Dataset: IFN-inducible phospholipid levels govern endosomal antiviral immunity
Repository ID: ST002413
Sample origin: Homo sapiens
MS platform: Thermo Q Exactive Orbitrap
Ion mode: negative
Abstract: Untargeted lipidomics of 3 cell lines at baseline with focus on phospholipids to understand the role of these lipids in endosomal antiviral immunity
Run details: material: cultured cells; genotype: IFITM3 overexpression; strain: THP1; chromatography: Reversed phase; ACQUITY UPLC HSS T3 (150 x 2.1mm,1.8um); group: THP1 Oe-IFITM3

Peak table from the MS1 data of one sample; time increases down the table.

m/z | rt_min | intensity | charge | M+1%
1480.080 | 13.18 | 7.0e4 | 1 | 101
1454.063 | 13.18 | 4.8e4 | 1 | 102
337.186 | 13.18 | 2.0e4 | - | -
750.585 | 13.22 | 8.8e4 | 1 | 28
666.607 | 13.22 | 4.7e4 | - | -
853.538 | 13.22 | 3.3e4 | - | -
772.556 | 13.22 | 3.1e4 | - | -
872.506 | 13.22 | 3.0e4 | - | -
1490.064 | 13.22 | 2.6e4 | - | -
1034.693 | 13.22 | 2.5e4 | - | -
726.532 | 13.22 | 2.2e4 | - | -
885.463 | 13.22 | 1.8e4 | - | -
911.479 | 13.22 | 1.8e4 | - | -
164.895 | 13.22 | 1.8e4 | - | -
918.487 | 13.22 | 1.6e4 | - | -
934.732 | 13.22 | 1.4e4 | - | -
169.087 | 13.22 | 1.3e4 | - | -
683.597 | 13.25 | 6.3e4 | 1 | 57
780.476 | 13.25 | 4.3e4 | 1 | 61
1464.046 | 13.25 | 2.5e4 | 1 | 84
680.623 | 13.25 | 2.0e4 | - | -
893.615 | 13.25 | 1.9e4 | - | -
723.586 | 13.25 | 1.8e4 | - | -
922.582 | 13.25 | 1.6e4 | - | -
805.627 | 13.27 | 9.9e4 | - | -
764.602 | 13.27 | 3.9e4 | - | -
822.441 | 13.27 | 2.9e4 | - | -
676.495 | 13.27 | 2.6e4 | - | -
222.956 | 13.27 | 2.2e4 | - | -
394.176 | 13.27 | 2.0e4 | - | -
879.671 | 13.27 | 1.7e4 | - | -
697.442 | 13.29 | 6.0e4 | - | -
844.655 | 13.29 | 1.8e4 | - | -
919.602 | 13.29 | 1.7e4 | - | -
831.661 | 13.29 | 1.6e4 | - | -
706.559 | 13.29 | 1.4e4 | - | -
403.308 | 13.29 | 1.3e4 | - | -
936.664 | 13.34 | 3.7e4 | - | -
950.682 | 13.34 | 3.2e4 | - | -
842.533 | 13.34 | 1.8e4 | - | -
775.601 | 13.36 | 2.8e4 | - | -
206.944 | 13.36 | 1.6e4 | - | -
245.895 | 13.36 | 1.5e4 | - | -
781.537 | 13.38 | 6.1e4 | - | -
172.830 | 13.38 | 2.0e4 | - | -
154.947 | 13.38 | 1.4e4 | - | -
833.571 | 13.41 | 6.5e4 | 1 | 48
780.534 | 13.41 | 3.5e4 | - | -
197.852 | 13.41 | 1.4e4 | - | -
437.109 | 13.41 | 1.4e4 | - | -
868.572 | 13.43 | 1.4e4 | - | -
880.570 | 13.45 | 1.8e4 | - | -
365.268 | 13.45 | 1.5e4 | - | -
806.491 | 13.48 | 6.7e4 | - | -
749.589 | 13.48 | 5.1e4 | - | -
595.490 | 13.48 | 3.4e4 | - | -
894.588 | 13.48 | 2.3e4 | - | -
483.153 | 13.48 | 2.3e4 | - | -
709.614 | 13.48 | 2.3e4 | - | -
912.536 | 13.48 | 2.2e4 | - | -
921.717 | 13.48 | 2.1e4 | - | -
1494.098 | 13.48 | 2.1e4 | 1 | 118
925.496 | 13.48 | 1.9e4 | - | -
435.347 | 13.50 | 5.8e4 | - | -
898.524 | 13.50 | 4.6e4 | 1 | 59
871.589 | 13.50 | 4.6e4 | - | -
1060.710 | 13.50 | 2.8e4 | - | -
846.510 | 13.50 | 2.2e4 | - | -
692.623 | 13.50 | 1.7e4 | - | -
187.097 | 13.50 | 1.5e4 | - | -
752.553 | 13.52 | 4.5e4 | - | -
681.535 | 13.52 | 4.4e4 | - | -
848.458 | 13.52 | 4.1e4 | - | -
695.550 | 13.52 | 2.5e4 | - | -
1074.724 | 13.52 | 2.2e4 | - | -
736.500 | 13.52 | 2.1e4 | - | -
187.134 | 13.52 | 2.0e4 | - | -
915.512 | 13.52 | 1.9e4 | - | -
238.949 | 13.52 | 1.5e4 | - | -
864.616 | 13.55 | 4.6e4 | 1 | 52
832.493 | 13.55 | 4.4e4 | - | -
854.550 | 13.55 | 2.4e4 | - | -
1422.038 | 13.55 | 2.2e4 | 1 | 89
150.001 | 13.55 | 2.1e4 | - | -
883.586 | 13.55 | 2.0e4 | - | -
936.599 | 13.55 | 2.0e4 | - | -
461.335 | 13.55 | 1.8e4 | - | -
911.479 | 13.55 | 1.8e4 | 1 | 92
735.542 | 13.57 | 9.7e4 | - | -
757.479 | 13.57 | 5.8e4 | - | -
730.535 | 13.57 | 5.2e4 | - | -
625.519 | 13.57 | 3.9e4 | - | -
646.484 | 13.57 | 3.4e4 | 1 | 44
884.506 | 13.57 | 2.5e4 | - | -
740.490 | 13.59 | 7.7e4 | 1 | 43
754.504 | 13.59 | 6.4e4 | 1 | 41
735.494 | 13.59 | 5.7e4 | - | -
1176.766 | 13.59 | 2.0e4 | - | -
212.979 | 13.59 | 2.0e4 | - | -
827.603 | 13.61 | 8.7e4 | - | -
